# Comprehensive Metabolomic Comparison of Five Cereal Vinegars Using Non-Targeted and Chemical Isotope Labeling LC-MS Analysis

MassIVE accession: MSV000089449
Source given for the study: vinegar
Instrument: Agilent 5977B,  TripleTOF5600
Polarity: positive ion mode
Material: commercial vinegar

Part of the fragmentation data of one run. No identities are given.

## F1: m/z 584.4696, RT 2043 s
584.4635[652]
371.2272[999]
177.1126[95]
133.0872[287]
89.0618[215]

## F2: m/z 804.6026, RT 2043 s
804.6022[999]
787.5954[113]
89.0665[38]
89.0598[19]

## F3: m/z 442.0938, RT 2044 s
442.0933[999]
413.0938[180]
397.1615[20]
385.1042[116]

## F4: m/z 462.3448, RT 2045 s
425.9817[337]
417.2219[999]
125.0989[137]
121.0937[45]
120.0887[89]

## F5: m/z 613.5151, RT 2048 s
369.3125[463]
358.0630[273]
356.0714[999]
351.3021[632]
333.3023[88]
267.9879[236]
267.0029[944]
222.0853[287]

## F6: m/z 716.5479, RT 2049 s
699.5365[500]
699.5138[999]
699.4904[450]
503.2971[254]
177.1155[101]
177.0986[101]
133.0860[240]
89.0624[178]

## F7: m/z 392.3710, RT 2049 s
167.0337[54]
150.0284[523]
149.0236[999]
121.0339[114]
57.0724[57]

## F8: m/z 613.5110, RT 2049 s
358.0895[214]
358.0657[964]
357.0764[999]
356.0841[71]
356.0668[143]
351.3071[566]
333.2727[276]
283.2710[254]
283.0613[254]
269.9947[62]
268.0063[62]
266.9885[185]
224.0840[57]
115.0836[203]

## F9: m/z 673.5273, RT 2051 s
656.5087[999]
656.4630[186]
460.2677[260]
459.2683[67]
416.2738[64]
221.1571[70]
221.1351[93]
133.0909[92]
89.0613[167]

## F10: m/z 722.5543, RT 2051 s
704.5358[988]
686.5646[488]
180.0847[999]
162.0717[711]

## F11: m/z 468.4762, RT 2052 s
468.4823[999]
283.2588[368]
283.1686[206]
230.2503[159]
212.2362[647]
81.0739[31]
69.0714[44]
57.0750[53]

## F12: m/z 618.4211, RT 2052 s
583.3735[848]
455.3147[999]
227.1342[176]

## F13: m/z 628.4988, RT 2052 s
611.4708[999]
415.2454[139]
404.1213[61]
329.3203[41]
329.3095[144]
309.2177[40]
285.2886[77]
285.2693[160]
177.1110[136]
133.0849[197]
117.0924[66]
89.0615[171]
57.0749[60]

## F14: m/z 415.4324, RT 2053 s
397.4253[72]
295.2198[402]
135.0827[42]
119.0845[999]
91.0518[103]

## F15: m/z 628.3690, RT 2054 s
628.3600[999]
611.4755[600]
516.2317[52]
481.4272[361]
415.2515[668]
404.1364[69]
404.1194[69]
371.1222[44]
329.2886[42]
265.1640[38]
248.9861[55]
177.1151[180]
133.0873[278]
89.0602[89]

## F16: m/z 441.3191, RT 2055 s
441.3216[999]
396.2722[451]
147.1179[220]
123.1187[100]
101.0626[46]

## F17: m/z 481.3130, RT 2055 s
435.2812[999]
149.1077[195]

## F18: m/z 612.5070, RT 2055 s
612.5116[385]
579.0989[422]
402.9828[298]
357.0651[999]
356.0634[405]
355.0762[830]
355.0582[260]
281.0519[304]
269.0006[426]
268.0046[287]
267.0026[463]
223.0767[222]
222.0862[257]
221.0840[403]

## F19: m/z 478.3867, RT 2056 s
397.3276[999]
397.3031[999]
355.2134[315]
184.8930[681]
57.0723[126]

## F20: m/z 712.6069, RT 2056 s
712.6000[999]
695.5567[98]
694.6385[65]
694.6137[196]
694.5909[682]
694.5477[65]
630.8278[62]
565.5198[59]
549.4822[58]
453.3664[251]
439.3521[273]
439.3226[104]
336.3376[91]
184.8843[67]

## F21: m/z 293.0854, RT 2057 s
293.0817[99]
201.0428[368]
189.1611[79]
149.0282[106]
149.0229[141]
101.0619[58]
91.0628[165]
91.0539[999]
65.0441[210]

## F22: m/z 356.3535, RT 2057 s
310.3043[999]
228.1147[857]

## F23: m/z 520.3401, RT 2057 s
353.2058[999]
326.9442[226]
297.1466[485]
282.0523[578]
281.0601[52]
281.0412[157]
213.0878[183]

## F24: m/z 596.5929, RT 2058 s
596.5895[999]
312.3214[187]
311.2847[93]
283.2697[44]

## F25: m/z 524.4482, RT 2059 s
479.3828[999]
89.0624[91]
87.0449[45]

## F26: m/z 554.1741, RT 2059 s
371.1131[525]
371.0956[457]
355.0714[999]
341.0140[94]
285.0111[51]
281.0505[609]
266.9988[683]
265.0221[99]
265.0109[139]
250.9745[217]
223.0636[491]
207.0332[790]
147.0677[55]
73.0488[143]

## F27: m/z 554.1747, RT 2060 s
371.0999[543]
355.0719[999]
297.0858[75]
281.0537[509]
266.9957[363]
265.0225[159]
265.0110[53]
248.9826[120]
225.0451[196]
223.0633[404]
207.0308[467]
73.0456[84]

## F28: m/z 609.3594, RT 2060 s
609.3516[999]
463.3180[79]
463.2911[145]
353.1281[109]
185.0801[33]

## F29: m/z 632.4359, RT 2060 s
632.4343[999]
597.4206[206]
597.3827[82]
486.2810[74]
469.3549[146]
455.3598[72]

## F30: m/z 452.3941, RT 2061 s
435.3633[999]
391.3401[107]
239.1550[126]
239.1438[42]
195.1216[76]
177.1131[181]
141.1618[48]
133.0854[329]
111.1214[114]
89.0630[140]
85.1050[88]
71.0869[69]
57.0739[195]

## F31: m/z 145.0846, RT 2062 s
145.0854[198]
76.0220[48]
70.0702[92]
62.9313[999]
59.9364[212]

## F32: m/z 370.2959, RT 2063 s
370.2985[999]
60.0873[77]

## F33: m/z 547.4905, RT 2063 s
547.4843[999]
529.4669[22]
305.1327[170]
193.0102[217]

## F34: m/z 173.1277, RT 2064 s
103.0303[999]
90.9022[939]
88.0041[513]
76.0222[981]
71.0609[765]
70.0604[92]
70.0519[183]
69.0473[545]
60.9985[513]
55.0316[108]

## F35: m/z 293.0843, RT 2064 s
293.0876[390]
201.0421[424]
183.0376[116]
149.0243[400]
147.0665[138]
91.0546[999]

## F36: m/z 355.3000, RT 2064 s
313.3014[217]
281.2755[137]
242.1107[127]
165.0736[316]
165.0612[999]
152.0568[303]
77.0430[216]

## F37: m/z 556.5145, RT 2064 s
556.5130[999]
311.3095[88]
300.2708[278]
283.2602[447]
282.2693[34]
282.2518[93]
146.1016[49]

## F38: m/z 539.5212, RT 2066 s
539.5220[999]
506.1221[41]
344.0278[25]
328.9491[25]
310.2793[167]
284.0451[107]
283.0522[15]
282.0578[46]
281.0506[83]
257.2649[112]
256.2737[29]
256.2572[126]
222.0929[27]
70.0654[15]

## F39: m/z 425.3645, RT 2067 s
365.2083[133]
365.1925[999]
365.1786[133]

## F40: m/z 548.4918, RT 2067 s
548.4913[999]
530.4743[706]
306.1508[322]
305.1424[429]
193.0156[128]

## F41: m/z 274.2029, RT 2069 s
256.2620[346]
201.0446[999]
183.0342[44]
173.0502[123]
171.0374[123]
128.0621[73]
106.0825[60]
102.0903[52]
88.0740[79]
77.0423[51]
70.0650[46]

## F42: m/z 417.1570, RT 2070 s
385.0671[999]
329.1136[123]
295.0793[350]
145.1051[164]
92.0539[65]

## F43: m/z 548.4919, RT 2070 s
530.5057[348]
512.4924[256]
305.1422[999]
194.0106[53]
193.0119[325]
165.1187[145]
119.0848[124]
80.9482[139]

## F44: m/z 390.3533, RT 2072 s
357.0667[256]
344.3504[999]
283.0448[59]
269.0107[86]
268.9991[136]
268.9825[57]
265.0240[57]
252.9693[125]
250.9833[180]
73.0495[71]

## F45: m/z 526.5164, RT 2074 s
526.5190[999]
509.4615[58]
509.4045[117]
327.2080[250]
327.1847[23]
297.2759[193]
283.1738[29]
256.2732[124]
256.2515[41]
177.1082[23]
174.0191[45]
133.0768[30]

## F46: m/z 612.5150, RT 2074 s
612.5202[999]
594.5060[178]
402.9932[92]
357.0693[709]
356.0693[228]
355.0704[389]
328.9624[155]
283.0447[74]
281.0514[98]
268.9948[181]
268.0019[150]
267.0007[167]
228.2322[113]
221.0806[115]

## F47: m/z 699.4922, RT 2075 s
682.4842[711]
682.4590[474]
682.4350[316]
681.6500[316]
654.4345[464]
654.4056[464]
552.5252[213]
552.5009[284]
548.3952[283]
426.3272[999]
414.3459[369]
413.3353[369]
120.0886[597]
119.0848[541]

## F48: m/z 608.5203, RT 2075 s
608.5117[726]
563.4794[243]
563.4564[911]
563.4365[182]
507.4222[86]
507.3962[288]
399.3181[205]
293.1747[438]
283.2596[151]
237.1130[926]
209.1117[999]
196.8625[72]
153.0584[127]
80.9494[92]

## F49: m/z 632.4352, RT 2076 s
597.4110[639]
469.3689[333]
469.3466[999]
453.3570[131]
441.3315[394]
441.3045[245]
359.1670[117]
341.1693[227]
313.2701[190]
231.1155[164]
213.1058[446]
111.0453[65]
85.1026[57]
80.9538[83]

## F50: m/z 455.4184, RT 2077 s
147.1199[87]
72.0832[999]

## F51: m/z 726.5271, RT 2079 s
726.5243[999]
685.4224[47]
681.4902[257]
681.4604[496]
561.3734[20]
547.4281[24]
547.3854[56]
453.3520[87]
413.3202[80]
129.0551[28]
119.0859[239]

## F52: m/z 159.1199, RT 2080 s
144.0692[335]
130.0668[478]
116.0636[241]
98.9670[167]
91.0568[213]
81.0664[101]
76.0246[292]
72.0430[142]
70.0284[47]
57.9374[999]
57.0469[253]

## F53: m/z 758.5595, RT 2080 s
503.1234[160]
503.0919[373]
429.1061[296]
355.0796[134]
355.0639[90]
283.2553[999]
281.0570[339]
281.0427[120]
269.2534[527]
267.0038[78]
266.9888[117]
221.0774[301]
207.0329[103]
147.0696[260]

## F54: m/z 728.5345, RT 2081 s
728.5237[999]
693.5715[44]
693.5418[44]
683.5094[88]
683.4678[499]
682.5074[29]
455.3540[111]
455.2856[32]
441.3367[55]
427.3202[31]
414.3231[76]
413.3313[30]
120.0898[82]
119.0881[115]

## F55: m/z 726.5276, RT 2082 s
726.5236[999]
681.4606[962]
561.3571[110]
547.4020[159]
413.3275[87]
413.3079[47]
119.0850[348]

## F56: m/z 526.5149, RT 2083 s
327.1904[999]
297.2848[79]
297.2592[317]
284.2849[310]
256.2675[221]

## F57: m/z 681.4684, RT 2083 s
681.4587[524]
229.1214[96]
119.0864[999]
91.0596[182]

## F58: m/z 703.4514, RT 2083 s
703.4410[999]
447.2839[27]

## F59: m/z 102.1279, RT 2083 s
102.1253[174]
74.0957[182]
72.0821[105]
58.0671[999]

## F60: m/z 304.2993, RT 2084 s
304.2997[999]
212.2532[67]
212.2350[251]
146.1056[37]
91.0555[491]
65.0421[86]
58.0681[112]
